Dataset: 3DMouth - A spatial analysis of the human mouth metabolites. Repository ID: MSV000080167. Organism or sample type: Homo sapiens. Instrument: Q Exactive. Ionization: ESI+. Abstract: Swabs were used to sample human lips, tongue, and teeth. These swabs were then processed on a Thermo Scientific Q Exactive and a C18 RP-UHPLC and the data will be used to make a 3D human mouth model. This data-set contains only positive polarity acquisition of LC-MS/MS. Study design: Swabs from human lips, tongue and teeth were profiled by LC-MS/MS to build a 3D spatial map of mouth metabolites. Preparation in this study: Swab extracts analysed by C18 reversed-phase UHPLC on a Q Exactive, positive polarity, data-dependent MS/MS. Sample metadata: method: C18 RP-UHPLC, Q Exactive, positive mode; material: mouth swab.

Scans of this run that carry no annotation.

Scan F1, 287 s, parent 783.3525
83.050(12.1)
101.060(7.8)
111.044(53.3)
129.055(20.8)
149.071(22.4)
155.070(100.0)
156.074(8.1)
173.081(59.3)
174.084(5.9)
175.050(10.1)
185.081(21.7)
187.086(6.1)
193.097(25.7)
213.102(14.3)
215.118(6.3)
217.107(44.2)
229.107(10.8)
231.112(12.2)
241.097(7.5)
259.107(41.7)
260.110(6.8)
303.133(5.6)
365.170(23.4)
401.180(41.3)
402.184(10.1)
617.280(13.0)
618.283(6.6)
783.352(8.5)

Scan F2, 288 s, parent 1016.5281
83.050(5.2)
111.044(13.3)
129.056(6.0)
155.070(100.0)
156.074(6.9)
158.120(4.6)
173.081(27.4)
217.107(39.5)
261.133(11.3)
389.180(8.0)
433.206(26.6)
434.219(6.0)
477.232(6.4)
649.306(13.4)
650.322(4.9)
865.418(4.4)

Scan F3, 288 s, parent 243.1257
100.076(100.0)
101.079(5.3)
114.091(17.2)
158.117(4.0)
170.036(5.6)
186.221(9.0)
243.125(13.6)

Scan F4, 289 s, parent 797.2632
87.045(14.2)
111.044(5.4)
155.070(35.1)
163.028(10.7)
173.081(8.6)
217.107(11.7)
251.080(90.2)
252.083(8.4)
255.053(5.5)
273.064(22.1)
291.075(4.8)
317.090(6.3)
361.116(100.0)
362.120(17.4)
433.206(6.3)
471.153(23.2)
472.156(5.6)

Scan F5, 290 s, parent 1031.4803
83.050(6.9)
111.044(20.9)
129.055(6.6)
149.071(16.4)
155.070(100.0)
156.076(7.3)
173.081(44.8)
175.050(6.1)
175.087(5.1)
193.097(22.7)
213.102(13.4)
215.117(4.8)
217.107(36.9)
218.110(4.2)
231.112(5.7)
241.097(4.2)
259.107(31.2)
260.115(4.6)
261.133(6.2)
303.134(5.6)
365.170(14.9)
366.172(4.3)
389.180(10.1)
433.206(18.0)
581.270(5.2)
649.305(5.8)

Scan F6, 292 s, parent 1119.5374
83.050(7.4)
111.044(16.7)
127.075(4.5)
129.055(5.5)
149.071(14.9)
155.070(100.0)
156.074(8.2)
173.081(26.2)
175.050(6.3)
175.087(5.2)
193.097(19.8)
213.102(11.7)
217.107(28.3)
231.113(4.5)
259.107(24.6)
261.133(7.3)
303.133(4.5)
365.170(10.6)
433.207(11.6)
649.305(4.3)

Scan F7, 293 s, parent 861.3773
83.050(6.7)
89.060(5.6)
107.070(7.4)
111.044(23.9)
129.055(6.6)
149.071(41.8)
155.070(100.0)
156.073(8.2)
173.081(30.1)
175.050(8.2)
175.086(10.6)
193.097(32.0)
213.102(12.6)
215.118(6.3)
217.107(39.0)
219.076(46.3)
220.079(5.4)
231.112(5.8)
241.096(7.2)
259.107(36.5)
260.111(5.6)
261.133(7.5)
281.113(4.8)
303.133(6.4)
323.113(8.8)
365.170(22.9)
433.206(13.4)
581.271(5.3)

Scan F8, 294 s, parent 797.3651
83.050(8.8)
111.044(22.6)
127.075(4.5)
129.055(6.4)
149.071(11.8)
155.070(100.0)
156.073(8.4)
173.081(21.6)
175.050(8.9)
193.097(18.2)
213.102(10.4)
215.118(4.5)
217.107(20.3)
231.112(20.7)
241.097(7.8)
259.107(61.3)
260.111(10.0)
261.133(4.7)
285.122(4.6)
303.133(16.1)
365.170(7.9)
433.206(7.0)
475.206(6.7)
519.232(4.1)
797.369(9.0)

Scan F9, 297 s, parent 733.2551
103.076(6.2)
111.044(6.5)
130.159(5.5)
155.070(46.0)
163.028(22.1)
173.081(11.8)
181.038(5.0)
217.107(13.1)
251.080(100.0)
252.083(8.7)
255.053(9.6)
273.064(45.5)
274.067(5.3)
291.074(9.2)
317.090(6.1)
361.116(45.3)
362.120(7.8)
471.154(5.2)
649.306(18.0)
733.258(79.9)

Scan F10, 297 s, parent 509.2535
155.070(0.6)
257.135(0.6)
301.161(3.1)
509.257(100.0)

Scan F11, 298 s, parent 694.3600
83.050(5.9)
111.044(16.5)
155.070(100.0)
156.073(12.6)
173.081(25.5)
217.107(28.1)
218.110(4.1)
261.133(5.7)
389.180(4.2)
433.206(4.4)
649.305(22.0)
650.307(4.3)
694.350(6.0)

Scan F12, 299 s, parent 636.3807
89.060(4.6)
95.016(4.8)
103.076(100.0)
104.079(5.3)
115.075(4.1)
147.047(15.2)
147.101(26.4)
159.101(4.0)
191.073(6.5)
207.087(5.6)
251.113(5.6)

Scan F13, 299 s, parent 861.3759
83.050(6.8)
89.060(5.7)
107.070(8.0)
111.044(23.9)
114.091(6.3)
123.081(7.0)
149.071(38.5)
155.070(100.0)
156.073(7.8)
158.117(10.5)
173.081(29.2)
175.050(8.1)
175.086(9.7)
193.097(31.5)
213.102(10.8)
215.117(5.7)
217.107(41.4)
219.076(43.0)
220.079(6.0)
241.097(6.9)
259.107(33.8)
260.110(5.7)
261.133(7.8)
303.133(6.4)
323.113(7.6)
365.170(24.4)
366.173(5.8)
433.206(14.4)

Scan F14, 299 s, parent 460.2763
103.076(100.0)
104.079(5.8)
135.047(6.5)
147.047(6.2)
147.101(38.4)
181.071(9.1)
207.086(19.5)
208.087(4.3)
251.112(5.9)

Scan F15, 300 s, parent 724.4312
87.045(4.1)
89.060(8.0)
95.016(4.8)
103.076(100.0)
104.080(5.4)
115.076(4.4)
117.093(4.6)
147.047(13.0)
147.101(26.6)
149.071(4.2)
155.070(14.5)
191.073(6.2)
207.087(5.6)
217.107(4.3)
251.116(4.1)
344.130(6.7)

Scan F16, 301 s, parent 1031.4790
83.050(8.1)
111.044(23.9)
114.091(8.3)
129.055(6.3)
149.071(12.0)
155.070(100.0)
156.073(7.8)
158.117(17.3)
173.081(39.9)
174.084(4.0)
175.050(5.1)
175.087(4.5)
193.097(20.0)
213.102(8.0)
217.107(32.8)
231.112(8.1)
241.096(4.4)
259.107(32.0)
260.111(5.1)
261.133(4.7)
303.133(6.3)
365.170(14.6)
389.180(7.2)
433.206(13.6)
649.305(4.1)

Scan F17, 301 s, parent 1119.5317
83.050(7.1)
111.044(19.3)
127.075(4.5)
129.055(5.2)
149.071(12.4)
155.070(100.0)
156.073(8.3)
173.081(25.8)
175.050(5.3)
175.087(5.0)
193.097(18.4)
213.102(8.2)
217.107(28.3)
231.112(7.7)
259.107(30.3)
260.111(4.9)
261.133(7.4)
303.133(6.4)
365.170(11.1)
389.180(4.2)
433.206(11.6)

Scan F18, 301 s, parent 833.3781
83.050(9.7)
101.060(6.1)
111.044(45.4)
123.081(4.2)
127.075(4.6)
129.055(16.6)
147.065(4.8)
155.070(100.0)
156.073(8.6)
173.081(41.5)
175.075(4.8)
199.096(4.2)
217.107(32.9)
229.107(12.3)
389.180(6.9)
433.206(9.9)
833.376(22.9)

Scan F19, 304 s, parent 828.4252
83.050(5.5)
101.060(43.8)
111.044(19.1)
129.055(6.6)
149.071(4.2)
155.070(100.0)
156.074(8.8)
173.081(22.9)
187.096(7.9)
193.097(5.9)
217.107(36.5)
259.107(9.0)
261.133(7.2)
317.159(8.5)
365.170(5.7)
389.180(4.9)
433.206(24.7)
434.210(5.8)
649.305(6.4)

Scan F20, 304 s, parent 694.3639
83.050(9.3)
101.061(4.1)
111.044(27.8)
114.092(16.9)
127.075(4.2)
129.055(8.2)
155.070(100.0)
156.076(8.6)
158.117(29.0)
173.081(31.7)
217.107(29.5)
219.076(5.5)
261.133(4.5)
389.180(4.3)
433.206(6.2)
649.306(21.5)
650.309(6.3)
677.300(4.3)
694.372(6.8)

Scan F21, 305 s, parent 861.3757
83.050(6.0)
89.060(4.6)
107.071(7.1)
111.044(23.5)
129.055(5.6)
149.071(35.6)
155.070(100.0)
156.073(8.4)
167.081(4.5)
173.081(24.4)
175.087(8.1)
193.097(28.3)
217.107(30.2)
219.076(41.1)
220.079(5.2)
231.113(7.1)
241.097(8.3)
259.107(26.7)
261.133(4.9)
281.113(4.9)
303.133(7.7)
321.144(5.3)
347.160(5.3)
365.170(23.5)
366.173(5.2)
433.206(9.7)
581.270(5.0)
861.375(4.5)

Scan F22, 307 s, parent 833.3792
83.050(9.5)
101.060(5.7)
111.044(43.9)
114.091(6.6)
123.080(4.1)
129.055(15.6)
155.070(100.0)
156.074(9.4)
173.081(40.1)
175.075(4.9)
199.096(4.3)
217.107(33.5)
229.107(10.8)
389.180(6.7)
433.207(8.8)
833.378(30.5)

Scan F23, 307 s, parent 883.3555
83.050(1.7)
111.044(3.7)
114.093(1.5)
149.073(2.3)
155.070(21.3)
156.074(1.9)
158.119(1.3)
173.081(7.4)
199.098(1.0)
217.107(7.0)
261.138(1.6)
389.182(2.0)
433.205(2.8)
475.211(1.2)
561.263(1.1)
647.253(1.0)
709.314(3.1)
710.334(1.1)
717.296(1.3)
735.295(2.5)
736.305(1.0)
883.357(100.0)

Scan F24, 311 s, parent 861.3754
83.050(5.8)
107.070(7.4)
111.044(23.4)
149.071(38.5)
155.070(100.0)
156.073(8.2)
173.081(29.5)
175.050(6.4)
175.087(9.0)
193.097(29.5)
213.102(7.4)
215.117(4.9)
217.107(41.2)
218.110(5.1)
219.076(47.6)
220.079(5.3)
231.112(5.9)
241.097(8.1)
259.107(38.4)
260.111(6.1)
261.133(7.7)
281.113(6.0)
303.133(8.2)
323.113(7.6)
365.170(26.9)
366.173(5.2)
433.206(15.4)
581.271(5.0)

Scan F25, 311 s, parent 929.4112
83.050(6.2)
111.044(20.0)
127.075(4.0)
129.055(4.1)
155.070(100.0)
156.073(8.8)
173.081(29.3)
199.096(4.0)
217.107(36.5)
219.076(43.4)
220.079(4.9)
261.133(7.5)
281.113(5.2)
389.180(5.7)
433.206(12.9)
649.305(4.1)

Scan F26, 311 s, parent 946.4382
83.050(6.2)
107.070(4.5)
111.044(19.4)
127.075(4.2)
129.055(4.3)
155.070(100.0)
156.073(8.7)
173.081(30.3)
199.096(4.1)
217.107(39.6)
218.110(4.2)
219.076(46.7)
220.079(5.6)
261.133(9.0)
281.113(7.2)
325.139(4.0)
389.180(5.5)
433.206(19.2)
434.210(4.6)
435.173(4.8)
649.306(7.5)

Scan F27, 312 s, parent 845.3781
86.098(1.1)
103.077(0.8)
111.046(3.1)
114.091(15.1)
129.056(0.9)
149.073(3.0)
155.070(10.4)
156.075(1.1)
158.117(5.3)
159.123(0.6)
173.081(4.1)
193.099(1.3)
217.110(3.5)
219.080(1.1)
251.082(1.1)
259.111(1.1)
365.174(0.8)
433.215(0.9)
473.205(0.9)
611.274(0.9)
662.258(0.7)
725.972(0.6)
845.376(100.0)

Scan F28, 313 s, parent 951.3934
83.050(1.6)
84.082(0.5)
86.098(0.5)
101.061(0.6)
111.044(4.1)
114.091(8.2)
129.056(1.3)
130.159(0.5)
149.073(1.3)
155.070(11.9)
156.074(2.5)
158.117(11.3)
159.123(1.5)
173.083(4.2)
174.086(0.7)
185.082(0.6)
217.107(3.5)
219.079(1.4)
271.029(0.5)
377.095(0.5)
689.308(0.5)
907.414(1.5)
908.419(1.2)
951.393(100.0)

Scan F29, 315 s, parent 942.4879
83.050(6.4)
87.045(7.1)
111.044(24.1)
115.075(5.6)
129.055(10.1)
143.070(7.1)
155.070(100.0)
156.074(9.8)
161.081(11.5)
173.081(27.3)
187.096(33.9)
217.107(37.8)
218.110(4.3)
249.133(6.6)
261.133(9.2)
389.180(6.8)
403.196(11.4)
433.206(29.0)
434.210(6.5)
619.293(4.3)
649.305(15.0)
650.308(5.5)

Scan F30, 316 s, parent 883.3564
83.050(3.2)
111.045(8.3)
113.061(2.3)
114.091(6.4)
149.071(8.2)
155.070(38.6)
158.120(3.5)
167.083(1.7)
173.081(12.8)
175.089(4.2)
193.100(3.1)
207.114(2.0)
217.107(12.8)
219.077(5.6)
233.093(2.5)
261.137(1.7)
389.184(2.5)
433.208(5.7)
883.357(100.0)

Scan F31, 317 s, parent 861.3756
83.050(7.2)
89.060(6.4)
107.072(8.3)
111.044(25.5)
129.055(5.7)
149.071(38.6)
155.070(100.0)
156.074(8.8)
173.081(28.2)
175.050(8.5)
175.087(9.5)
193.097(30.3)
213.102(10.2)
215.117(5.4)
217.107(40.9)
218.110(5.0)
219.076(45.0)
220.079(5.4)
231.113(8.0)
241.097(6.7)
259.107(36.6)
260.111(6.0)
261.133(8.1)
303.133(6.7)
323.113(12.7)
365.170(28.2)
366.173(5.5)
433.206(18.1)

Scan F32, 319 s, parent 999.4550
83.050(10.3)
101.060(6.0)
111.044(41.1)
129.055(14.9)
149.071(15.9)
155.070(100.0)
156.076(8.2)
173.081(50.1)
174.084(4.8)
175.050(8.7)
185.081(14.1)
193.097(25.2)
213.102(12.7)
215.118(7.2)
217.107(36.9)
229.111(7.9)
231.112(13.2)
241.097(7.1)
259.107(48.5)
260.111(7.2)
303.133(7.5)
365.170(22.9)
366.173(5.3)
389.181(5.7)
401.180(28.8)
402.183(5.4)
433.207(10.1)
617.282(4.8)

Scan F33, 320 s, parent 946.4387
83.050(6.1)
107.070(5.1)
111.044(18.7)
155.070(100.0)
156.073(8.6)
173.081(29.6)
217.107(40.4)
218.110(4.3)
219.076(49.6)
220.079(5.9)
261.133(9.5)
263.102(4.4)
281.113(8.9)
325.139(6.0)
389.180(5.1)
433.206(19.4)
434.209(4.8)
435.174(5.2)
649.305(8.0)

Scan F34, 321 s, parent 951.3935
111.045(0.7)
114.093(0.8)
155.070(2.7)
156.076(0.7)
173.083(0.8)
217.110(0.6)
219.079(0.9)
759.352(0.8)
777.361(0.6)
907.414(1.9)
908.409(1.4)
951.393(100.0)

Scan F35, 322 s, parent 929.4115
83.050(6.7)
107.070(5.3)
111.044(20.6)
127.075(4.4)
155.070(100.0)
156.073(8.3)
173.081(27.7)
217.107(37.9)
218.110(4.1)
219.076(48.5)
220.079(5.6)
261.133(8.7)
263.102(4.5)
281.112(7.4)
325.139(6.1)
389.180(5.7)
433.206(17.1)
434.209(4.4)
435.174(5.2)
649.305(6.2)

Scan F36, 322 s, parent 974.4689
83.050(5.7)
107.071(5.3)
111.044(17.0)
129.055(5.1)
155.070(100.0)
156.073(7.9)
173.081(31.1)
199.096(4.1)
217.107(42.5)
218.110(4.7)
219.076(49.8)
220.079(5.6)
261.133(10.7)
263.102(4.2)
281.113(9.6)
325.139(5.9)
389.180(5.3)
433.206(22.5)
434.210(4.7)
435.174(6.4)
649.306(10.0)
929.411(4.4)

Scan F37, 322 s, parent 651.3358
83.050(7.2)
101.060(5.4)
111.044(22.2)
127.075(4.6)
129.055(10.0)
155.070(100.0)
156.074(24.6)
157.075(4.3)
173.081(47.4)
174.084(9.8)
217.107(31.7)
218.110(9.9)
389.180(5.8)
633.311(17.3)
634.314(13.7)
635.317(4.1)

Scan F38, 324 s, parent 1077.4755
83.050(6.8)
107.070(4.6)
111.044(22.9)
127.075(4.1)
129.055(5.4)
149.071(31.7)
155.070(100.0)
156.073(7.8)
173.081(26.2)
175.050(7.7)
175.087(8.1)
193.097(24.5)
213.102(10.8)
215.118(4.2)
217.107(29.2)
219.076(34.2)
231.113(6.2)
241.097(6.2)
259.107(29.2)
260.110(4.0)
261.133(5.5)
303.133(5.1)
323.113(5.5)
365.170(14.9)
433.206(8.2)

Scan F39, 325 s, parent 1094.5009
83.050(6.3)
107.070(5.2)
111.044(21.7)
129.055(4.8)
149.071(31.7)
155.070(100.0)
156.074(8.9)
173.081(28.1)
175.050(5.6)
175.087(8.7)
193.097(25.7)
213.102(9.1)
215.117(4.4)
217.107(31.6)
219.076(36.1)
231.112(6.2)
241.097(7.3)
259.107(32.2)
260.111(5.5)
261.133(5.5)
303.134(7.0)
323.113(7.3)
365.170(16.3)
433.206(9.5)
581.269(4.2)
1077.477(4.1)

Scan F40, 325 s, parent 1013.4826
83.050(8.4)
111.044(21.9)
127.075(4.7)
129.055(5.6)
149.071(9.9)
155.070(100.0)
156.073(7.8)
173.081(20.8)
175.050(6.5)
193.097(16.7)
213.102(8.0)
215.118(4.8)
217.107(18.1)
231.113(14.0)
241.097(7.3)
251.080(16.3)
259.107(40.4)
260.111(6.7)
303.133(13.0)
361.116(19.6)
365.170(5.9)
433.206(5.1)
475.205(4.8)

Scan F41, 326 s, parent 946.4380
83.050(5.3)
107.070(4.4)
111.044(18.7)
155.070(100.0)
156.073(8.6)
173.081(28.4)
217.107(39.6)
219.076(48.6)
220.080(7.2)
261.133(9.2)
281.113(8.1)
325.139(6.6)
389.180(6.1)
433.207(21.4)
434.210(4.5)
435.173(6.5)
649.307(8.8)

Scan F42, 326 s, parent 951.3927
83.050(7.8)
88.076(9.1)
111.044(16.1)
114.091(8.5)
127.075(5.7)
129.055(4.8)
155.070(100.0)
156.073(5.5)
158.117(6.8)
163.028(5.0)
173.081(25.4)
217.107(23.7)
251.080(17.2)
273.064(5.6)
361.116(4.9)
389.181(4.5)
433.206(6.5)
865.405(5.8)
866.409(4.2)
951.392(62.0)

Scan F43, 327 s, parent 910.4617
83.050(5.9)
111.044(14.6)
155.070(100.0)
156.074(7.1)
173.081(22.5)
217.107(24.6)
389.180(5.7)
433.207(7.3)
865.405(22.1)
866.407(5.5)

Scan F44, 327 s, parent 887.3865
155.070(1.9)
887.387(100.0)

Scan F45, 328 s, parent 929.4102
83.050(6.2)
107.070(4.8)
111.044(19.2)
127.075(4.5)
155.070(100.0)
156.074(9.5)
173.081(27.3)
217.107(37.7)
218.110(4.2)
219.076(44.0)
220.079(4.7)
261.133(8.4)
281.112(6.8)
325.139(5.9)
389.180(6.2)
433.206(18.6)
434.210(4.6)
435.174(4.8)
649.306(6.8)

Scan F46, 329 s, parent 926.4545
83.050(6.0)
111.044(14.5)
127.075(4.5)
129.055(4.3)
155.070(100.0)
156.074(10.1)
173.081(22.9)
217.107(21.9)
261.133(4.1)
389.180(4.8)
433.206(4.9)
865.405(4.9)
909.432(5.5)

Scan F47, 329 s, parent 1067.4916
83.050(9.5)
101.060(6.0)
111.044(34.0)
127.075(4.7)
129.055(14.2)
155.070(100.0)
156.074(8.1)
173.081(42.7)
185.081(8.1)
200.237(13.5)
201.241(6.8)
217.107(30.6)
229.107(7.5)
261.133(5.1)
389.181(7.2)
401.180(22.4)
402.183(4.6)
433.206(10.8)
617.280(5.2)

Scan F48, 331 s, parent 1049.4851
83.050(9.4)
101.060(5.2)
111.044(38.9)
127.075(4.3)
129.055(13.0)
155.070(100.0)
156.074(8.1)
173.081(37.6)
175.078(5.2)
217.107(26.4)
229.107(9.1)
389.181(6.2)
433.206(7.0)

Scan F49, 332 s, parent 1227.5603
83.050(6.4)
111.044(16.5)
129.055(5.1)
155.070(100.0)
156.074(7.3)
173.081(39.4)
217.107(28.4)
389.180(12.6)
433.207(14.2)
605.281(4.6)
649.306(7.4)

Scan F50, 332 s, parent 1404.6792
83.050(7.6)
111.044(16.6)
127.075(5.1)
129.055(4.9)
155.070(100.0)
156.073(11.5)
173.081(24.0)
217.107(25.2)
261.133(8.5)
389.180(4.3)
433.206(11.1)
649.305(4.6)

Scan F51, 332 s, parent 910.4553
83.050(6.4)
111.044(16.5)
127.075(4.5)
155.070(100.0)
156.074(10.3)
173.081(21.8)
217.107(21.8)
389.180(4.3)
433.206(4.9)
865.405(9.5)
